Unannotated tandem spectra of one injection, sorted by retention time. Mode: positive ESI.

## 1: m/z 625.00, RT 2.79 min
Strong, above 30% of base peak: m/z 115.0546; 143.0734; 144.0808
Medium, 10-30%: m/z 77.0389; 91.0544; 116.0607; 117.0629; 120.0806; 121.0880; 127.0545; 128.0534; 130.0611; 145.0852; 172.0878; 217.0976; 261.1313
Weak, below 10%: m/z 103.0545; 109.0694; 112.1123; 114.0564; 118.0653; 122.0958; 123.0828; 129.0619; 131.0750; 132.0791; 133.0639; 134.0966; 142.0656; 145.0748; 146.0950; 147.0813; 160.1103; 162.1277; 173.0972; 177.0970

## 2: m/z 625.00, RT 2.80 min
Strong, above 30% of base peak: m/z 115.0544; 143.0732; 144.0806
Medium, 10-30%: m/z 77.0388; 91.0545; 116.0608; 117.0630; 120.0805; 121.0888; 127.0542; 128.0528; 130.0618; 145.0807; 172.0877; 217.0976; 261.1308
Weak, below 10%: m/z 103.0541; 109.0695; 112.1121; 114.0564; 118.0644; 122.0956; 123.0825; 132.0798; 133.0641; 134.0962; 136.0760; 142.0657; 146.0948; 147.0805; 150.0949; 160.1106; 162.1274; 173.0957; 177.0964; 208.1331

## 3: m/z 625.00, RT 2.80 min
Strong, above 30% of base peak: m/z 115.0545; 143.0733; 144.0807
Medium, 10-30%: m/z 77.0389; 91.0543; 116.0611; 117.0635; 120.0806; 127.0544; 128.0533; 130.0613; 145.0847; 217.0978; 261.1313
Weak, below 10%: m/z 103.0540; 108.0809; 109.0703; 112.1121; 114.0563; 118.0644; 121.0887; 123.0827; 129.0619; 132.0793; 133.0638; 134.0963; 136.0763; 142.0660; 145.0746; 146.0951; 147.0806; 160.1109; 162.1274; 172.0871; 173.0980; 177.0971

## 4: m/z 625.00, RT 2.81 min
Strong, above 30% of base peak: m/z 115.0546; 143.0734; 144.0807
Medium, 10-30%: m/z 77.0390; 91.0544; 116.0611; 117.0633; 120.0806; 127.0544; 128.0534; 145.0843; 217.0981; 261.1314
Weak, below 10%: m/z 103.0544; 109.0701; 112.1124; 114.0562; 118.0644; 121.0882; 122.0958; 123.0827; 129.0638; 130.0611; 132.0798; 133.0647; 134.0965; 136.0756; 142.0653; 145.0728; 146.0953; 147.0805; 160.1109; 162.1272; 169.0781; 177.0968; 275.1112

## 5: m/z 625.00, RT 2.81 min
Strong, above 30% of base peak: m/z 115.0546; 143.0733; 144.0807
Medium, 10-30%: m/z 77.0389; 91.0544; 116.0608; 117.0635; 120.0805; 127.0542; 128.0532; 145.0860; 217.0975; 261.1312
Weak, below 10%: m/z 103.0541; 108.0812; 109.0694; 112.1121; 114.0558; 118.0652; 121.0889; 122.0957; 123.0824; 129.0649; 130.0617; 133.0647; 134.0960; 136.0746; 142.0657; 145.0735; 146.0953; 147.0800; 160.1105; 162.1276; 169.0785; 177.0966; 275.1102

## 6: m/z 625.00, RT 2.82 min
Strong, above 30% of base peak: m/z 115.0545; 143.0733; 144.0807
Medium, 10-30%: m/z 77.0390; 91.0544; 116.0607; 117.0634; 120.0809; 127.0544; 128.0529; 145.0844; 217.0973; 261.1311
Weak, below 10%: m/z 103.0544; 109.0697; 112.1126; 114.0560; 118.0638; 121.0883; 122.0960; 123.0824; 129.0583; 130.0655; 132.0795; 133.0642; 134.0962; 136.0757; 142.0655; 146.0953; 147.0824; 156.0777; 160.1104; 162.1272; 169.0782; 175.1160; 177.0963

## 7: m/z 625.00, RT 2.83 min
Strong, above 30% of base peak: m/z 115.0545; 143.0732; 144.0808
Medium, 10-30%: m/z 77.0388; 91.0544; 116.0604; 117.0633; 120.0807; 127.0543; 128.0526; 145.0840; 217.0976; 261.1314
Weak, below 10%: m/z 103.0544; 118.0647; 121.0883; 122.0958; 123.0824; 129.0624; 130.0651; 132.0796; 133.0640; 134.0962; 142.0656; 146.0948; 162.1274; 169.0786; 177.0968

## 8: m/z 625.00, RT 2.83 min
Strong, above 30% of base peak: m/z 115.0547; 143.0734; 144.0811
Medium, 10-30%: m/z 77.0390; 116.0601; 117.0637; 120.0809; 127.0546; 128.0527; 145.0841; 217.0976; 261.1317
Weak, below 10%: m/z 91.0545; 103.0545; 118.0646; 121.0889; 123.0823; 129.0612; 130.0622; 133.0644; 134.0968; 142.0657; 146.0957; 177.0971; 262.1327

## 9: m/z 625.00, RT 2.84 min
Strong, above 30% of base peak: m/z 115.0544; 143.0732; 144.0809
Medium, 10-30%: m/z 77.0389; 91.0545; 116.0595; 117.0636; 127.0544; 128.0526; 142.0654; 145.0833; 217.0977; 261.1313
Weak, below 10%: m/z 103.0542; 118.0648; 120.0806; 121.0886; 123.0822; 129.0606; 130.0632; 133.0648; 169.0788; 177.0970; 262.1328

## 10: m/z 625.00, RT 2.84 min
Strong, above 30% of base peak: m/z 115.0545; 143.0732; 144.0806
Medium, 10-30%: m/z 77.0389; 116.0594; 117.0633; 127.0544; 128.0523; 145.0848; 217.0976; 261.1313
Weak, below 10%: m/z 91.0544; 103.0542; 120.0807; 129.0605; 130.0631; 142.0655

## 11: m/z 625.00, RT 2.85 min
Strong, above 30% of base peak: m/z 115.0545; 143.0732; 144.0808
Medium, 10-30%: m/z 117.0635; 127.0543; 128.0522; 217.0976; 261.1312
Weak, below 10%: m/z 77.0390; 91.0545; 103.0543; 116.0598; 120.0810; 129.0605; 130.0625; 142.0656; 145.0844

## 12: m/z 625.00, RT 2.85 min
Strong, above 30% of base peak: m/z 115.0544; 143.0733; 144.0810
Medium, 10-30%: m/z 77.0388; 91.0544; 116.0593; 117.0633; 120.0807; 127.0543; 128.0524; 142.0655; 145.0832; 217.0975
Weak, below 10%: m/z 102.0478; 103.0541; 109.0713; 118.0647; 121.0878; 123.0817; 129.0610; 130.0625; 133.0647; 147.0816; 169.0779; 177.0975; 261.1311

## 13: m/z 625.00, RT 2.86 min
Strong, above 30% of base peak: m/z 115.0544; 143.0732; 144.0807
Medium, 10-30%: m/z 77.0388; 91.0544; 116.0601; 117.0633; 120.0809; 127.0544; 128.0529; 145.0842; 217.0975
Weak, below 10%: m/z 103.0543; 109.0697; 118.0644; 121.0878; 122.0960; 123.0820; 129.0618; 130.0612; 133.0643; 134.0963; 142.0655; 146.0951; 147.0799; 160.1110; 162.1273; 169.0774; 177.0963; 261.1308

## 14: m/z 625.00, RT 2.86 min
Strong, above 30% of base peak: m/z 115.0545; 120.0809; 143.0734; 144.0807
Medium, 10-30%: m/z 77.0390; 91.0545; 103.0543; 116.0605; 117.0639; 121.0876; 123.0816; 127.0543; 128.0539; 130.0590; 133.0647; 145.0856; 177.0972; 217.0970
Weak, below 10%: m/z 105.0693; 109.0701; 112.1125; 114.0567; 118.0648; 122.0961; 129.0625; 134.0963; 142.0656; 145.0731; 146.0949; 147.0799; 158.0945; 160.1112; 162.1277; 166.0866; 169.0782; 186.0918

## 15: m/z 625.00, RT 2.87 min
Strong, above 30% of base peak: m/z 115.0547; 120.0809; 143.0737; 144.0806
Medium, 10-30%: m/z 77.0392; 84.0448; 91.0546; 103.0545; 105.0693; 109.0696; 112.1124; 114.0565; 116.0627; 117.0638; 121.0874; 122.0958; 123.0821; 127.0542; 128.0538; 133.0641; 134.0965; 145.0871; 146.0959; 147.0807; 158.0946; 160.1114; 162.1274; 166.0866; 169.0783; 177.0971; 186.0918; 217.0975
Weak, below 10%: m/z 130.0519; 130.0638; 142.0650; 215.1161

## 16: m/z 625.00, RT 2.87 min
Strong, above 30% of base peak: m/z 120.0810; 144.0803
Medium, 10-30%: m/z 77.0389; 84.0450; 91.0547; 103.0543; 105.0693; 109.0686; 114.0565; 115.0547; 117.0641; 121.0870; 122.0959; 123.0817; 127.0541; 128.0564; 130.0549; 133.0644; 134.0966; 143.0741; 146.0956; 147.0802; 160.1114; 166.0867; 177.0971; 186.0914
Weak, below 10%: m/z 112.1126; 136.0772; 145.0610; 145.0892; 158.0950; 162.1278; 169.0791; 175.1174; 189.0910; 232.0982

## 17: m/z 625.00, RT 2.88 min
Strong, above 30% of base peak: m/z 120.0810; 144.0799
Medium, 10-30%: m/z 77.0391; 84.0452; 91.0544; 103.0545; 105.0700; 109.0680; 112.1122; 115.0549; 117.0652; 121.0875; 122.0961; 123.0821; 130.0552; 133.0642; 134.0963; 143.0744; 145.0629; 146.0956; 147.0819; 160.1111; 166.0869; 177.0968; 186.0918
Weak, below 10%: m/z 108.0817; 114.0562; 136.0770; 145.0891; 158.0948; 162.1277; 169.0804; 175.1160; 189.0908; 232.0975; 262.1090

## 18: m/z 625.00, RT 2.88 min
Strong, above 30% of base peak: m/z 120.0809; 133.0646
Medium, 10-30%: m/z 77.0387; 84.0449; 91.0545; 103.0544; 105.0693; 108.0810; 109.0666; 112.1125; 114.0558; 115.0545; 121.0872; 122.0958; 123.0821; 130.0530; 134.0961; 136.0771; 143.0755; 144.0791; 145.0614; 146.0961; 147.0801; 158.0954; 160.0733; 160.1111; 162.1272; 166.0866; 169.0811; 175.1164; 177.0967; 186.0922; 189.0903; 215.1139; 262.1091
Weak, below 10%: m/z 164.1078

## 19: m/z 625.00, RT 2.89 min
Strong, above 30% of base peak: m/z 120.0808; 121.0885; 122.0961; 123.0821; 133.0641; 144.0785; 147.0823; 177.0964
Medium, 10-30%: m/z 77.0385; 84.0449; 91.0542; 103.0540; 105.0694; 108.0809; 109.0653; 112.1121; 114.0558; 115.0543; 117.0641; 128.0659; 130.0599; 134.0961; 136.0767; 138.0917; 143.0758; 145.0616; 146.0952; 158.0950; 160.0730; 160.1109; 162.1273; 166.0870; 175.1171; 186.0917; 215.1161; 262.1092

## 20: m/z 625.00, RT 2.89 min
Strong, above 30% of base peak: m/z 91.0543; 105.0693; 109.0685; 112.1119; 114.0561; 115.0548; 120.0807; 121.0882; 122.0962; 123.0825; 130.0559; 133.0644; 134.0965; 136.0771; 144.0784; 145.0616; 146.0956; 147.0803; 158.0952; 160.1112; 162.1275; 177.0968; 262.1088
Medium, 10-30%: m/z 77.0389; 103.0544; 108.0812; 128.0668; 138.0917; 143.0757; 148.1111; 160.0734; 164.1076; 169.0800; 175.1166; 176.1427; 215.1160

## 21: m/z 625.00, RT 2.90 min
Strong, above 30% of base peak: m/z 91.0547; 105.0694; 109.0676; 112.1123; 114.0565; 115.0548; 120.0806; 121.0893; 122.0966; 123.0822; 130.0533; 133.0646; 134.0965; 136.0773; 144.0790; 145.0613; 146.0957; 147.0802; 160.1113; 177.0973; 262.1090
Medium, 10-30%: m/z 77.0390; 108.0810; 110.0692; 138.0919; 143.0770; 148.1117; 158.0940; 160.0731; 162.1271; 164.1081; 169.0813; 175.1186; 187.1119; 189.0905; 215.1155

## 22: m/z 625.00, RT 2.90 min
Strong, above 30% of base peak: m/z 91.0546; 105.0691; 109.0680; 112.1122; 114.0566; 115.0553; 120.0804; 121.0877; 122.0964; 123.0827; 133.0646; 134.0964; 136.0774; 144.0789; 145.0620; 146.0952; 147.0806; 160.1115; 177.0968; 262.1093
Medium, 10-30%: m/z 77.0389; 108.0809; 116.0715; 128.0657; 130.0521; 135.0812; 158.0954; 159.1000; 160.0732; 164.1078; 175.1199; 176.1430; 187.1105; 189.0908; 215.1146; 387.2227

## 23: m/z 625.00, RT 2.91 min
Strong, above 30% of base peak: m/z 105.0694; 112.1122; 114.0564; 120.0804; 121.0890; 122.0962; 123.0823; 133.0646; 134.0967; 145.0619; 147.0808; 160.1111; 177.0971; 262.1088
Medium, 10-30%: m/z 91.0545; 108.0815; 109.0664; 115.0549; 124.0787; 128.0675; 130.0529; 136.0769; 138.0920; 144.0794; 146.0961; 150.0927; 158.0950; 160.0732; 164.1080; 175.1166; 176.1436; 178.1232; 189.0907; 215.1167; 387.2235; 455.1518

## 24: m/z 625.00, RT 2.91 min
Strong, above 30% of base peak: m/z 105.0691; 109.0681; 112.1121; 114.0564; 120.0803; 121.0894; 122.0963; 123.0826; 133.0645; 134.0961; 144.0784; 145.0621; 147.0813; 160.1114; 177.0963; 262.1086
Medium, 10-30%: m/z 77.0391; 91.0543; 108.0811; 115.0551; 117.0650; 124.0786; 128.0666; 130.0518; 136.0771; 146.0956; 158.0947; 160.0733; 169.0789; 175.1164; 176.1433; 189.0892; 215.1163; 279.1344; 387.2230; 455.1531

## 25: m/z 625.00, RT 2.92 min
Strong, above 30% of base peak: m/z 105.0691; 120.0802; 121.0886; 122.0961; 123.0826; 133.0645; 134.0965; 145.0618; 147.0810; 177.0970; 262.1087
Medium, 10-30%: m/z 77.0390; 91.0545; 108.0807; 109.0682; 110.0676; 112.1122; 114.0561; 115.0545; 124.0786; 128.0666; 130.0530; 135.0816; 136.0770; 144.0780; 146.0954; 158.0949; 160.0726; 160.1109; 169.0793; 175.1153; 189.0895; 215.1154; 279.1356; 387.2227; 455.1530

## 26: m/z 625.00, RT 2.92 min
Strong, above 30% of base peak: m/z 105.0693; 120.0807; 121.0869; 122.0961; 123.0823; 133.0644; 134.0963; 145.0620; 147.0811; 177.0963; 262.1086
Medium, 10-30%: m/z 91.0545; 108.0817; 109.0679; 112.1122; 114.0562; 115.0546; 117.0642; 124.0786; 128.0660; 130.0520; 135.0813; 136.0770; 144.0802; 146.0953; 158.0949; 160.0724; 160.1110; 168.0681; 169.0795; 175.1171; 178.1229; 189.0905; 279.1359; 387.2231; 455.1520

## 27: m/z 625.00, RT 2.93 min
Strong, above 30% of base peak: m/z 105.0693; 112.1127; 120.0805; 122.0958; 123.0820; 133.0648; 134.0964; 145.0615; 147.0813; 177.0968; 262.1084
Medium, 10-30%: m/z 91.0547; 107.0504; 108.0811; 109.0682; 110.0675; 114.0563; 115.0548; 121.0904; 128.0659; 130.0511; 136.0770; 144.0796; 146.0960; 158.0953; 160.0733; 160.1112; 168.0678; 169.0782; 175.1166; 178.1223; 189.0913; 215.1167; 279.1349; 387.2227; 455.1530

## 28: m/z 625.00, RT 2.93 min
Strong, above 30% of base peak: m/z 105.0688; 120.0806; 122.0958; 123.0816; 133.0647; 147.0811; 177.0965; 262.1091
Medium, 10-30%: m/z 91.0545; 107.0500; 108.0809; 109.0675; 112.1124; 114.0561; 115.0545; 117.0639; 119.0852; 121.0885; 130.0524; 134.0965; 135.0819; 136.0772; 144.0778; 145.0619; 146.0954; 158.0946; 160.0732; 160.1110; 168.0685; 169.0783; 175.1170; 178.1225; 215.1148; 279.1347; 387.2231; 455.1526

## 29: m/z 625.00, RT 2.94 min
Strong, above 30% of base peak: m/z 105.0692; 123.0825; 133.0649; 147.0811; 177.0968; 262.1086
Medium, 10-30%: m/z 88.0395; 91.0548; 107.0506; 108.0811; 109.0687; 112.1122; 114.0568; 115.0549; 120.0808; 121.0870; 122.0959; 128.0657; 130.0527; 134.0964; 135.0848; 136.0771; 144.0807; 145.0614; 146.0956; 158.0959; 160.0729; 160.1111; 168.0677; 169.0788; 175.1159; 178.1230; 189.0910; 215.1157; 279.1347; 455.1515

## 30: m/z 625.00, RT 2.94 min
Strong, above 30% of base peak: m/z 105.0686; 133.0649; 147.0812; 262.1088
Medium, 10-30%: m/z 56.0498; 70.0654; 77.0386; 79.0547; 84.0451; 86.0965; 88.0394; 91.0543; 107.0502; 108.0809; 109.0690; 112.1122; 114.0559; 115.0551; 119.0857; 120.0812; 121.0882; 122.0958; 123.0818; 130.0522; 134.0665; 134.0971; 136.0776; 145.0621; 146.0958; 160.1114; 168.0681; 169.0786; 177.0966; 215.1167; 233.1291; 279.1354

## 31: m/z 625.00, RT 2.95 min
Strong, above 30% of base peak: m/z 105.0689; 133.0649; 147.0808; 262.1084
Medium, 10-30%: m/z 88.0395; 91.0544; 107.0499; 109.0699; 112.1124; 115.0549; 119.0852; 120.0803; 121.0877; 122.0956; 123.0823; 130.0529; 134.0662; 134.0961; 136.0772; 144.0773; 145.0624; 146.0954; 160.1105; 168.0671; 169.0780; 177.0967; 215.1165; 233.1285; 279.1346
Weak, below 10%: m/z 77.0391; 114.0566; 116.0355; 128.0654; 158.0950; 175.1151; 261.1266

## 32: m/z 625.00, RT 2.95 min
Strong, above 30% of base peak: m/z 105.0690; 133.0649; 147.0811; 262.1085
Medium, 10-30%: m/z 88.0399; 91.0546; 107.0503; 109.0691; 115.0549; 120.0811; 121.0894; 123.0820; 130.0519; 134.0671; 134.0966; 145.0635; 168.0672; 177.0964; 233.1288; 279.1349
Weak, below 10%: m/z 112.1124; 114.0564; 116.0354; 119.0853; 122.0958; 136.0771; 144.0805; 146.0954; 160.0737; 160.1113; 169.0778; 175.1176; 215.1169; 216.1040; 261.1256; 263.1137

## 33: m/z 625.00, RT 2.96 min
Strong, above 30% of base peak: m/z 105.0691; 133.0650; 147.0807; 262.1082
Medium, 10-30%: m/z 88.0395; 91.0547; 107.0502; 112.1125; 115.0548; 120.0808; 121.0886; 122.0959; 123.0824; 130.0526; 134.0965; 136.0769; 145.0625; 160.1114; 168.0669; 169.0775; 177.0971; 215.1174; 233.1291; 279.1346
Weak, below 10%: m/z 108.0809; 109.0670; 114.0568; 116.0351; 119.0855; 128.0662; 134.0671; 144.0793; 146.0958; 160.0736; 261.1246; 263.1132

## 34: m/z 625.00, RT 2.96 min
Strong, above 30% of base peak: m/z 105.0691; 133.0648; 147.0812; 262.1089
Medium, 10-30%: m/z 88.0396; 91.0546; 107.0496; 108.0811; 109.0692; 112.1123; 114.0563; 115.0545; 119.0853; 120.0803; 121.0889; 122.0959; 123.0823; 130.0527; 134.0658; 134.0963; 136.0770; 144.0797; 145.0616; 146.0957; 160.0732; 160.1111; 168.0670; 169.0789; 175.1154; 177.0964; 215.1166; 216.1045; 233.1293; 279.1351; 387.2232; 455.1520

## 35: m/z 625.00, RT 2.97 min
Strong, above 30% of base peak: m/z 105.0693; 115.0552; 120.0807; 121.0889; 123.0824; 130.0555; 133.0649; 134.0966; 147.0814; 169.0786; 177.0970; 262.1085
Medium, 10-30%: m/z 91.0547; 108.0812; 109.0682; 112.1123; 114.0562; 122.0959; 128.0661; 132.0779; 136.0774; 144.0795; 145.0620; 146.0950; 150.0927; 158.0955; 160.0727; 160.1109; 168.0682; 176.1435; 189.0912; 215.1159; 216.1024; 279.1351; 387.2227; 455.1523

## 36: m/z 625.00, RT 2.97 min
Strong, above 30% of base peak: m/z 91.0543; 105.0696; 108.0809; 109.0676; 112.1124; 114.0563; 115.0548; 120.0802; 121.0890; 122.0958; 123.0822; 130.0536; 133.0646; 134.0966; 135.0832; 136.0771; 144.0785; 145.0619; 146.0956; 147.0813; 160.0737; 160.1112; 169.0782; 175.1149; 177.0970; 189.0911; 215.1166; 216.1034; 262.1093; 387.2232; 455.1524
Medium, 10-30%: m/z 132.0791; 150.0917; 158.0952; 174.0900; 176.1431

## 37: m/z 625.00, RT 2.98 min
Strong, above 30% of base peak: m/z 91.0543; 105.0698; 108.0809; 109.0686; 110.0678; 112.1123; 114.0565; 115.0545; 120.0801; 121.0888; 122.0956; 123.0821; 127.0522; 128.0667; 130.0518; 133.0638; 134.0968; 136.0770; 144.0802; 145.0621; 145.0913; 146.0952; 147.0795; 158.0952; 160.0726; 160.1113; 161.1053; 169.0778; 174.0908; 175.1160; 177.0969; 189.0906; 215.1147; 216.1043; 387.2238; 455.1518

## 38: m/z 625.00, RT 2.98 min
Strong, above 30% of base peak: m/z 91.0544; 108.0806; 109.0688; 110.0665; 112.1125; 114.0564; 115.0546; 120.0808; 121.0878; 122.0957; 123.0818; 128.0665; 130.0611; 133.0635; 134.0966; 135.0825; 136.0771; 138.0565; 144.0786; 145.0620; 145.0889; 146.0950; 147.0822; 148.1115; 158.0950; 160.0735; 160.1111; 169.0789; 174.0910; 175.1177; 177.0968; 189.0898; 215.1150; 216.1031; 387.2231; 455.1523

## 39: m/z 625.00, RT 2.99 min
Strong, above 30% of base peak: m/z 91.0541; 108.0804; 109.0682; 110.0669; 112.1122; 114.0559; 115.0547; 116.0709; 117.0645; 120.0803; 121.0892; 122.0957; 123.0822; 128.0660; 133.0624; 134.0965; 136.0768; 138.0560; 144.0767; 145.0617; 146.0948; 147.0818; 158.0950; 159.1048; 160.0730; 160.1112; 169.0789; 174.0908; 175.1178; 177.0968; 189.0900; 215.1145; 216.1023; 234.1493; 387.2235; 455.1509

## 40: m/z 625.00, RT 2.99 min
Strong, above 30% of base peak: m/z 91.0545; 108.0813; 109.0685; 112.1124; 114.0562; 115.0551; 120.0802; 121.0889; 122.0954; 123.0824; 130.0536; 133.0627; 134.0963; 136.0769; 144.0799; 145.0622; 145.0915; 146.0957; 147.0797; 148.1115; 158.0952; 159.1028; 160.0736; 160.1108; 169.0798; 174.0909; 175.1166; 177.0968; 187.1147; 188.1431; 189.0897; 215.1158; 216.1024; 234.1493; 387.2235; 455.1516

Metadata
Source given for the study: cover crops
Run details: method: UPLC T3 column, positive mode, Q-TOF DIA; setting: hydroponic; material: root exudate
Data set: CoverCrop RootExudates LCMS/MS DIA
